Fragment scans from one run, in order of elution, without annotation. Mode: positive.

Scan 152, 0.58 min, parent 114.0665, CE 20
m/z (Th) | 70.0658 | 114.0660
abundance | 1000 | 751

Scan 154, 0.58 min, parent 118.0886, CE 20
m/z (Th) | 72.0814
abundance | 1000

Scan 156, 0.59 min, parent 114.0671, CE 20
m/z (Th) | 70.0654 | 114.0667
abundance | 625 | 1000

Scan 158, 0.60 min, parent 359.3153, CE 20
m/z (Th) | 163.0758
abundance | 1000

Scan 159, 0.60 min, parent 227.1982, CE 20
m/z (Th) | 95.0862
abundance | 1000

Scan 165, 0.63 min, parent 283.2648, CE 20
m/z (Th) | 73.0285
abundance | 1000

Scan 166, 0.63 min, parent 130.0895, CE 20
m/z (Th) | 86.0965
abundance | 1000

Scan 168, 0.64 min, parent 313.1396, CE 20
m/z (Th) | 91.0551 | 149.0227 | 311.2020
abundance | 1000 | 258 | 180

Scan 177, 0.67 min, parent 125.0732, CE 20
m/z (Th) | 84.0444 | 125.0709
abundance | 755 | 1000

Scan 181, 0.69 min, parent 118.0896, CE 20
m/z (Th) | 72.0813
abundance | 1000

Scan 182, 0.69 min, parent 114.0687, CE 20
m/z (Th) | 70.0658 | 114.0679
abundance | 801 | 1000

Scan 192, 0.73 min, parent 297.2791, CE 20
m/z (Th) | 87.0445
abundance | 1000

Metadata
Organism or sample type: Homo sapiens
Acquired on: Bruker Impact II QqTOF
Study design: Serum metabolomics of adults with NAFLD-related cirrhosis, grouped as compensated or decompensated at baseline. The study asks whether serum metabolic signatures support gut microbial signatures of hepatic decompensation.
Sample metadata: material: serum; method: HILIC; SeQuant ZIC-pHILIC Column; Bruker Impact II QqTOF; clinical group: decompensated NAFLD-related cirrhosis; chromatography: HILIC; SeQuant ZIC-pHILIC Column
Title: Cirrhosis-related metabolomics study
Repository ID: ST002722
